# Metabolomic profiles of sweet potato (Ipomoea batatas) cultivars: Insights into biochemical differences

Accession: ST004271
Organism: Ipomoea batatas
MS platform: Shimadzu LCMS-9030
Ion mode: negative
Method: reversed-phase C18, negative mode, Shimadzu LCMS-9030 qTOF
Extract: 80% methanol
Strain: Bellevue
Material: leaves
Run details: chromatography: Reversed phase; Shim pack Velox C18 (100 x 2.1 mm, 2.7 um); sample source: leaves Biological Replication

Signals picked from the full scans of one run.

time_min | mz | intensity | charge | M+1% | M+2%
3.93 | 821.1089 | 8.2e2 | - | - | -
3.93 | 509.0887 | 2.4e3 | - | - | -
3.93 | 981.2570 | 1.5e3 | - | - | -
3.93 | 964.2467 | 1.3e3 | - | - | -
3.94 | 515.0318 | 1.4e3 | - | - | -
3.94 | 869.1868 | 1.3e3 | - | - | -
3.94 | 408.0891 | 1.1e3 | - | - | -
3.94 | 465.1444 | 2.8e3 | - | - | -
3.94 | 515.9823 | 1.7e3 | - | - | -
3.94 | 739.2457 | 1.6e3 | - | - | -
3.94 | 329.1250 | 1.5e3 | - | - | -
3.94 | 526.1120 | 1.3e3 | - | - | -
3.94 | 881.1262 | 1.3e3 | - | - | -
3.94 | 541.1938 | 9.5e2 | - | - | -
3.94 | 225.0229 | 8.4e2 | - | - | -
3.94 | 563.1782 | 1.3e3 | - | - | -
3.94 | 607.2530 | 1.3e3 | - | - | -
3.94 | 337.1510 | 1.1e3 | - | - | -
3.94 | 907.2288 | 1.1e3 | - | - | -
3.94 | 510.0921 | 9.7e2 | - | - | -
3.94 | 715.2280 | 9.6e2 | - | - | -
3.94 | 581.1930 | 9.4e2 | - | - | -
3.95 | 697.1692 | 1.5e3 | - | - | -
3.95 | 817.1892 | 9.0e2 | - | - | -
3.95 | 514.9993 | 8.1e2 | - | - | -
3.95 | 475.2198 | 2.8e3 | - | - | -
3.95 | 515.7996 | 2.1e3 | - | - | -
3.95 | 451.1039 | 2.1e3 | - | - | -
3.96 | 372.1387 | 2.0e3 | - | - | -
3.96 | 515.3504 | 9.8e2 | - | - | -
3.96 | 871.2275 | 9.4e2 | - | - | -
3.96 | 417.1765 | 8.2e2 | - | - | -
3.96 | 725.2108 | 3.1e3 | 1 | 41 | -
3.96 | 305.1069 | 2.2e3 | - | - | -
3.96 | 516.7414 | 1.3e3 | - | - | -
3.96 | 977.2351 | 1.3e3 | - | - | -
3.96 | 134.0363 | 1.2e3 | - | - | -
3.96 | 333.1549 | 9.1e2 | - | - | -
3.96 | 504.1246 | 9.1e2 | - | - | -
3.96 | 515.4169 | 8.8e2 | - | - | -
3.96 | 515.3328 | 8.1e2 | - | - | -
3.96 | 133.0291 | 2.8e3 | - | - | -
3.96 | 869.2012 | 1.7e3 | - | - | -
3.96 | 515.8310 | 1.4e3 | - | - | -
3.96 | 429.1445 | 9.1e2 | - | - | -
3.96 | 441.1437 | 8.9e2 | - | - | -
3.96 | 627.1467 | 8.8e2 | - | - | -
3.96 | 717.1472 | 8.2e2 | - | - | -
3.97 | 364.9978 | 2.2e3 | 1 | 21 | -
3.97 | 387.1114 | 2.0e3 | - | - | -
3.97 | 583.1108 | 1.6e3 | - | - | -
3.97 | 407.1928 | 1.5e3 | - | - | -
3.97 | 561.1992 | 1.4e3 | - | - | -
3.97 | 161.0242 | 2.9e3 | - | - | -
3.97 | 449.1493 | 1.7e3 | - | - | -
3.97 | 487.1257 | 1.3e3 | - | - | -
3.97 | 707.1627 | 2.8e3 | - | - | -
3.97 | 692.1724 | 2.3e3 | - | - | -
3.97 | 516.2257 | 1.8e3 | - | - | -
3.97 | 583.2083 | 1.4e3 | - | - | -
3.97 | 415.1532 | 1.3e3 | - | - | -
3.97 | 669.1837 | 1.1e3 | - | - | -
3.98 | 516.7517 | 1.7e3 | - | - | -
3.98 | 515.3852 | 1.3e3 | - | - | -
3.98 | 661.1592 | 1.2e3 | - | - | -
3.98 | 623.1628 | 1.1e3 | - | - | -
3.98 | 693.1032 | 9.9e2 | - | - | -
3.98 | 455.1569 | 8.6e2 | - | - | -
3.98 | 507.1887 | 2.1e3 | 1 | 39 | -
3.98 | 515.5914 | 1.4e3 | - | - | -
3.98 | 535.1047 | 9.0e2 | - | - | -
3.98 | 133.0691 | 8.4e2 | - | - | -
3.99 | 708.1673 | 1.4e3 | - | - | -
3.99 | 506.2711 | 1.4e3 | - | - | -
3.99 | 672.2042 | 9.1e2 | - | - | -
3.99 | 335.0348 | 3.2e3 | - | - | -
3.99 | 823.2156 | 3.2e3 | 1 | 43 | 27
3.99 | 509.1680 | 1.9e3 | - | - | -
3.99 | 516.0083 | 1.6e3 | - | - | -
3.99 | 491.1193 | 1.6e3 | - | - | -
3.99 | 300.0279 | 1.0e3 | - | - | -
3.99 | 695.2891 | 8.1e2 | - | - | -
3.99 | 781.2046 | 1.9e3 | 1 | 43 | -
3.99 | 693.2802 | 1.5e3 | - | - | -
3.99 | 547.1462 | 1.4e3 | - | - | -
3.99 | 629.1921 | 1.1e3 | - | - | -
3.99 | 547.2210 | 1.0e3 | - | - | -
3.99 | 315.0514 | 9.9e2 | - | - | -
3.99 | 511.1829 | 8.6e2 | - | - | -
4.00 | 680.1635 | 1.7e3 | - | - | -
4.00 | 193.1481 | 1.6e3 | - | - | -
4.00 | 515.9254 | 1.2e3 | - | - | -
4.00 | 516.0310 | 1.0e3 | - | - | -
4.00 | 265.0753 | 2.8e3 | - | - | -
4.00 | 671.2007 | 2.1e3 | - | - | -
4.00 | 411.1344 | 1.7e3 | - | - | -
4.00 | 515.0188 | 1.0e3 | - | - | -
4.00 | 579.1371 | 9.6e2 | - | - | -
4.01 | 739.1354 | 1.2e3 | 1 | 45 | -
4.01 | 515.7709 | 1.1e3 | - | - | -
4.01 | 514.9928 | 1.1e3 | - | - | -
4.01 | 515.5034 | 9.9e2 | - | - | -
4.01 | 771.1839 | 9.1e2 | - | - | -
4.01 | 515.5395 | 8.4e2 | - | - | -
4.01 | 397.1518 | 9.9e2 | - | - | -
4.01 | 596.1643 | 9.6e2 | 1 | 57 | -
4.02 | 439.1621 | 3.0e3 | - | - | -
4.02 | 505.2096 | 1.9e3 | 1 | 41 | -
4.02 | 607.2063 | 1.4e3 | 1 | 60 | -
4.02 | 515.6789 | 1.4e3 | - | - | -
4.02 | 345.1093 | 1.3e3 | - | - | -
4.02 | 515.9027 | 1.3e3 | - | - | -
4.02 | 527.0509 | 1.1e3 | - | - | -
4.02 | 338.0731 | 1.0e3 | - | - | -
4.02 | 621.1478 | 9.0e2 | - | - | -
4.02 | 680.2658 | 8.7e2 | - | - | -
4.02 | 451.1648 | 2.9e3 | 1 | 32 | -
4.02 | 597.2202 | 2.0e3 | - | - | -
4.02 | 516.6388 | 1.3e3 | - | - | -
4.02 | 377.1821 | 1.3e3 | - | - | -
4.02 | 515.3633 | 1.2e3 | - | - | -
4.02 | 475.1234 | 1.1e3 | - | - | -
4.02 | 585.2200 | 8.2e2 | - | - | -
4.02 | 515.7149 | 1.4e3 | - | - | -
4.02 | 553.1935 | 1.2e3 | - | - | -
4.02 | 699.1382 | 1.1e3 | 1 | 47 | -
4.03 | 519.1171 | 3.3e3 | 1 | 39 | -
4.03 | 349.1507 | 1.6e3 | - | - | -
4.03 | 577.1041 | 1.0e3 | - | - | -
4.03 | 558.0658 | 9.9e2 | - | - | -
4.03 | 699.1336 | 9.6e2 | - | - | -
4.03 | 610.2201 | 9.2e2 | - | - | -
4.03 | 431.1357 | 3.1e3 | 1 | 38 | -
4.03 | 591.2340 | 1.4e3 | - | - | -
4.03 | 329.1160 | 1.4e3 | - | - | -
4.03 | 515.4520 | 1.0e3 | - | - | -
4.03 | 193.1521 | 1.0e3 | - | - | -
4.03 | 593.2826 | 9.9e2 | - | - | -
4.03 | 627.1684 | 9.7e2 | - | - | -
4.03 | 516.3155 | 8.4e2 | - | - | -
4.03 | 598.2240 | 8.1e2 | - | - | -
4.03 | 508.2925 | 1.8e3 | - | - | -
4.03 | 711.1240 | 1.3e3 | - | - | -
4.03 | 191.0192 | 1.1e3 | - | - | -
4.03 | 553.2304 | 1.0e3 | - | - | -
4.03 | 441.1777 | 1.0e3 | - | - | -
4.03 | 537.2060 | 1.0e3 | - | - | -
4.03 | 440.1655 | 8.9e2 | - | - | -
4.03 | 499.1864 | 8.7e2 | - | - | -
4.04 | 709.1782 | 2.1e3 | 1 | 39 | -
4.04 | 611.1785 | 1.8e3 | - | - | -
4.04 | 309.1015 | 1.3e3 | - | - | -
4.04 | 599.2020 | 1.2e3 | - | - | -
4.04 | 677.2577 | 1.0e3 | - | - | -
4.04 | 548.2268 | 9.9e2 | - | - | -
4.04 | 745.2598 | 8.5e2 | - | - | -
4.04 | 281.1395 | 3.1e3 | - | - | -
4.04 | 435.0962 | 1.9e3 | - | - | -
4.04 | 679.2632 | 1.9e3 | - | - | -
4.04 | 551.2138 | 1.8e3 | - | - | -
4.04 | 239.1288 | 1.8e3 | - | - | -
4.04 | 515.3504 | 1.6e3 | - | - | -
4.04 | 509.2241 | 1.0e3 | - | - | -
4.04 | 597.3882 | 2.1e3 | 1 | 43 | -
4.04 | 565.2311 | 1.4e3 | - | - | -
4.04 | 587.2351 | 1.4e3 | - | - | -
4.04 | 841.2602 | 1.3e3 | - | - | -
4.04 | 682.2250 | 1.2e3 | - | - | -
4.04 | 471.1304 | 9.0e2 | - | - | -
4.04 | 787.1779 | 8.5e2 | - | - | -
4.04 | 512.0955 | 8.2e2 | - | - | -
4.05 | 519.1423 | 2.1e3 | - | - | -
4.05 | 546.1748 | 1.6e3 | - | - | -
4.05 | 501.1379 | 1.2e3 | - | - | -
4.05 | 415.1607 | 9.2e2 | - | - | -
4.05 | 477.2348 | 2.2e3 | - | - | -
4.05 | 659.2600 | 1.8e3 | 1 | 38 | -
4.05 | 609.2205 | 1.8e3 | - | - | -
4.05 | 595.2068 | 1.4e3 | - | - | -
4.05 | 515.2289 | 1.3e3 | - | - | -
4.05 | 543.2101 | 1.2e3 | - | - | -
4.05 | 769.1627 | 9.9e2 | - | - | -
4.05 | 347.1717 | 9.3e2 | - | - | -
4.05 | 552.2163 | 8.1e2 | - | - | -
4.06 | 419.1930 | 3.1e3 | - | - | -
4.06 | 681.2203 | 2.1e3 | - | - | -
4.06 | 562.1307 | 1.6e3 | - | - | -
4.06 | 551.2678 | 1.5e3 | - | - | -
4.06 | 523.2667 | 1.4e3 | - | - | -
4.06 | 825.2456 | 1.1e3 | - | - | -
4.06 | 563.1364 | 1.0e3 | - | - | -
4.06 | 487.3069 | 1.0e3 | - | - | -
4.06 | 333.1387 | 8.8e2 | - | - | -
4.06 | 495.1519 | 1.8e3 | - | - | -
4.06 | 431.1926 | 1.2e3 | - | - | -
4.06 | 707.2009 | 1.2e3 | - | - | -
4.06 | 516.2804 | 1.2e3 | - | - | -
4.06 | 309.1329 | 8.8e2 | - | - | -
4.06 | 578.1976 | 1.6e3 | - | - | -
4.07 | 469.1704 | 2.4e3 | - | - | -
